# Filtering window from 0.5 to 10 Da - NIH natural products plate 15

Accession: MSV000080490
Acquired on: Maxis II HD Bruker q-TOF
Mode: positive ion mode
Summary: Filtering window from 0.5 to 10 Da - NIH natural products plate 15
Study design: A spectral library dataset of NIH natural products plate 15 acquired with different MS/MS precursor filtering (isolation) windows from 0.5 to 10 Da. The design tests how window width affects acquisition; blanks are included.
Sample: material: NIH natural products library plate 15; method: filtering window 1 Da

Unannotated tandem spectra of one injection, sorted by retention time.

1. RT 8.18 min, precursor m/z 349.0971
#mass;height [%]
229.050;100.00
289.070;98.39
230.052;3.17
247.064;2.15
293.068;2.10

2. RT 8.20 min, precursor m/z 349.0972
#mass;height [%]
289.071;100.00
229.051;89.60
349.095;36.04
230.052;3.23
317.005;2.64

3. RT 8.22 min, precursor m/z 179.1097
#mass;height [%]
179.108;100.00
101.003;36.40
151.076;14.58
133.062;1.65
119.046;0.81
119.083;0.76

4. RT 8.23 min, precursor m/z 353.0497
#mass;height [%]
321.018;100.00
293.022;44.85
249.033;25.15
247.017;24.17
275.012;8.84
213.056;5.13
214.063;4.57
277.027;4.30
265.027;4.29
229.050;4.14
322.020;3.02
185.060;2.96

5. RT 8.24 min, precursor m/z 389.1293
#mass;height [%]
211.061;100.00
357.097;66.60
193.050;50.98
329.102;12.62
137.060;8.37
165.055;7.24
358.102;2.91
212.066;2.63
109.065;2.28
313.110;2.16

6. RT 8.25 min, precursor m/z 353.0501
#mass;height [%]
321.018;100.00
293.022;43.87
249.032;24.32
247.017;22.28
275.010;6.82
213.055;5.02
277.026;4.52
265.027;4.22
214.063;3.72
322.018;2.87
229.050;2.47
185.060;2.01

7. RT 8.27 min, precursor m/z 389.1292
#mass;height [%]
211.061;100.00
357.096;75.34
193.051;50.20
165.054;21.47
329.102;15.39
137.060;6.00
212.061;3.59
109.065;3.54
69.033;3.34
358.098;2.72
313.102;2.29

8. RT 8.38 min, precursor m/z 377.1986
#mass;height [%]
377.194;100.00
221.114;24.27
179.067;11.37
333.199;2.19
222.119;0.97
363.138;0.87
156.115;0.83
320.334;0.82
96.087;0.79
171.016;0.75
170.079;0.67
274.966;0.66
357.095;0.64
161.096;0.61
363.692;0.61
263.192;0.59
167.052;0.52

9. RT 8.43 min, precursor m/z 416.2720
#mass;height [%]
183.102;100.00
201.113;86.67
181.123;72.75
127.076;67.68
165.091;57.42
199.134;56.01
125.097;44.19
143.071;28.20
123.080;20.09
381.225;8.91
139.112;7.07
125.061;6.63
95.085;5.38
399.234;4.85
81.071;4.71
325.201;4.68
107.085;4.53
137.096;3.84
163.112;3.38
147.080;3.24
135.118;2.69
97.102;2.64

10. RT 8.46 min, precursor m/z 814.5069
#mass;height [%]
201.113;100.00
399.236;56.79
183.102;48.97
199.133;40.06
416.264;36.33
381.227;21.40
165.092;21.18
181.123;15.56
127.076;9.71
125.096;7.28
123.079;5.97
143.071;3.37
95.085;2.97
400.241;2.72
417.270;2.31

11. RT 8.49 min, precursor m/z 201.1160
#mass;height [%]
165.091;100.00
127.074;30.35
123.079;26.66
173.097;26.12
183.098;25.07
95.085;24.67
182.962;17.94
147.081;15.56
124.083;12.27
155.983;10.69
118.942;10.03
145.109;8.58
107.048;8.44
140.953;8.44
125.057;8.31
117.079;7.92
169.070;7.78
145.071;7.52
105.066;6.99
153.126;6.60
69.909;6.46
82.072;5.80
81.070;5.41
176.963;5.15
166.038;4.09
143.071;3.69
155.951;3.56
177.116;3.30

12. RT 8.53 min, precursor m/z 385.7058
#mass;height [%]
376.691;100.00
346.680;83.64
367.687;47.22
169.121;39.11
347.175;26.78
377.200;23.51
385.701;21.96
318.317;15.99
326.242;13.87
59.903;13.29
338.162;13.29
116.077;12.92
183.122;12.33
368.260;11.94
119.086;11.76
346.884;11.76
159.039;11.56
233.016;11.56
301.092;10.98
217.164;10.79
309.172;10.41
192.073;10.21
314.110;10.02
363.169;10.02
141.019;9.83
300.168;9.63
264.212;9.25
355.692;9.25

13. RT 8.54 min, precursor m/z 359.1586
#mass;height [%]
195.069;100.00
191.072;36.67
341.139;2.21
196.069;2.06

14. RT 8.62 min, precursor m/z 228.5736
#mass;height [%]
217.062;100.00
226.069;81.69
210.058;5.76
151.076;5.41
191.076;4.24
208.058;4.21
199.048;3.75
109.066;3.55
217.170;3.27
202.037;3.09
155.101;2.61
164.087;2.55
69.073;2.20
128.110;2.18
193.061;2.15
216.172;2.06

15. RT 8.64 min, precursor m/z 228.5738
#mass;height [%]
217.062;100.00
226.065;54.69
208.055;16.97
199.056;13.23
127.077;12.66
151.073;11.51
164.083;7.33
191.074;6.04
85.103;5.90
219.063;5.39
217.126;5.25
198.106;4.89
218.925;4.89
226.098;4.89
109.102;4.67
210.049;3.88
123.078;3.81
182.160;3.81
215.787;3.81
214.006;3.45
134.983;3.38
143.081;3.38
210.026;3.38
98.953;3.02
193.169;3.02
141.126;2.88
219.025;2.73
186.956;2.66

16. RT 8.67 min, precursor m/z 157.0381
#mass;height [%]
79.022;100.00
116.007;11.96
146.006;11.05
106.999;5.71
125.008;4.37
80.021;3.36

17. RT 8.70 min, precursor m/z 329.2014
#mass;height [%]
255.196;100.00
209.191;83.69
237.185;43.65
265.182;20.45
247.170;15.88
191.180;12.27
283.189;9.07
219.175;7.05
293.174;6.42
121.101;5.10
97.102;4.97
177.164;4.39
275.164;4.28
109.102;4.07
201.166;3.86
83.086;3.49
135.118;3.43
210.195;3.31
111.116;3.17
256.202;3.10
229.158;3.04
125.131;2.98
95.085;2.76
145.101;2.45
251.166;2.37
107.086;2.02

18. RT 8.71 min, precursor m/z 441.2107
#mass;height [%]
199.016;100.00
239.047;17.29
387.172;12.07
405.185;8.58
319.108;7.68
171.019;5.18
337.116;4.59
301.074;4.23
307.107;3.85
213.029;3.45
200.019;2.68
423.190;2.54
109.101;2.36
133.099;2.24

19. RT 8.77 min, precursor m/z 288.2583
#mass;height [%]
227.200;100.00
88.077;89.82
106.086;23.43
234.067;5.40
86.070;4.71
275.187;4.42
242.954;4.08
57.070;3.96
143.093;3.96
259.132;3.91
46.062;3.85
132.114;3.79
138.980;3.73
229.085;3.68
227.787;3.62
238.074;3.62
265.099;3.56
240.081;3.45
183.178;3.16
192.178;3.04
70.066;2.99
249.094;2.99
95.082;2.93
175.225;2.93
211.091;2.93
229.790;2.87
240.109;2.81
274.044;2.64

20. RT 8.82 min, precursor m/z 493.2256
#mass;height [%]
164.035;100.00
127.076;48.24
136.040;42.77
219.076;33.23
247.072;32.59
229.144;13.71
265.081;12.98
182.044;2.71
248.057;2.69
109.065;2.60
165.042;2.37

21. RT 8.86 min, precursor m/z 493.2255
#mass;height [%]
164.035;100.00
127.076;60.94
136.040;49.95
247.072;38.11
219.076;31.15
265.082;13.09
229.143;8.25
182.046;4.36
248.055;2.79
154.049;2.77
165.044;2.07
229.089;2.01

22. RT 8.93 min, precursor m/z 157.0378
#mass;height [%]
79.021;100.00
116.005;16.49
146.006;10.45
137.005;4.95
107.002;4.85
125.010;4.83
80.023;2.09

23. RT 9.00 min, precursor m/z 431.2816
#mass;height [%]
431.276;100.00
248.052;11.74
277.081;10.65
101.006;8.09
213.106;6.61
235.188;6.51
191.044;6.41
375.196;6.31
311.115;5.72
272.142;5.42
334.851;5.33
235.166;4.34
274.930;4.34
273.173;4.24
329.200;4.24
291.179;3.95
213.045;3.85
353.128;3.65
120.079;3.16
185.185;3.16
243.165;2.96
385.126;2.47

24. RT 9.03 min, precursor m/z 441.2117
#mass;height [%]
131.049;100.00
242.119;16.93
103.056;15.19
366.165;12.71
386.214;11.02
183.076;7.79
185.094;7.73
358.209;7.10
269.114;6.65
132.049;5.98
182.084;5.44
275.140;5.29
211.074;4.32
157.098;4.27
162.058;4.20
131.073;3.86
70.067;3.65
136.075;3.27
258.110;3.24
369.190;2.84
373.136;2.72
104.057;2.67
141.100;2.65
343.211;2.48
348.163;2.48
405.168;2.31
301.066;2.19
95.087;2.07

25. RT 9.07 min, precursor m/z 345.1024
#mass;height [%]
345.097;100.00
330.074;16.02
303.122;5.63
217.053;3.58
289.108;3.21
229.086;2.13
315.057;1.01
124.052;0.96
271.089;0.81
203.034;0.78
273.111;0.72
215.077;0.69
271.130;0.61
331.096;0.60
271.051;0.59
121.059;0.58
226.777;0.58
167.083;0.56
280.263;0.55
304.062;0.54

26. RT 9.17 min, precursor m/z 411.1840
#mass;height [%]
217.084;100.00
333.204;28.08
235.092;18.25
411.184;8.54
267.145;3.83
335.058;3.72
149.063;3.38
342.132;3.38
388.038;3.22
278.213;3.16
197.006;3.05
116.072;3.00
365.225;3.00
155.081;2.94
255.020;2.72
260.106;2.61
161.099;2.50
147.118;2.38
353.069;2.22
343.148;2.11
347.147;2.05

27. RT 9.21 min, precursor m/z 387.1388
#mass;height [%]
317.079;100.00
136.975;48.39
230.963;33.72
266.977;31.81
248.962;27.25
308.977;26.86
214.985;24.19
159.082;14.66
306.087;14.28
135.124;13.90
154.944;13.33
327.090;12.38
172.995;12.00
331.118;11.43
151.072;11.05
268.257;10.86
183.060;10.67
84.010;10.47
187.032;10.47
231.964;9.72
249.995;9.33
291.091;9.33
170.957;8.95
361.111;8.95
275.095;8.38
137.130;7.81
219.019;7.81
293.054;7.43

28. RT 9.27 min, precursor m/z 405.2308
#mass;height [%]
271.128;100.00
289.141;89.75
101.068;17.72
231.140;11.86
240.088;9.79
229.958;7.02
295.151;7.02
121.101;6.91
327.191;6.91
191.151;6.45
221.122;6.33
255.993;6.22
163.108;5.64
237.005;5.41
223.113;5.29
328.187;5.06
95.048;4.95
133.071;4.72
195.041;4.72
279.152;4.72
300.169;4.72
199.020;4.61
386.242;4.61
387.098;4.61
387.200;4.61
211.137;4.49
297.139;4.37
262.184;3.80

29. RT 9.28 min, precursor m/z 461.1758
#mass;height [%]
401.228;100.00
263.167;28.23
224.779;19.12
231.138;17.65
167.108;16.77
371.110;15.88
304.985;15.01
374.199;14.71
159.114;14.12
259.068;13.54
315.231;13.24
306.014;12.65
348.189;12.36
221.004;10.29
319.203;9.71
316.942;8.83
341.210;8.83

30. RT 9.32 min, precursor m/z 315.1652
#mass;height [%]
241.087;100.00
297.150;89.53
255.103;82.32
259.097;23.62
273.112;20.50
223.076;13.35
242.091;4.35
243.103;3.63
226.063;3.31
298.152;2.97
237.092;2.76
256.107;2.52
213.092;2.50
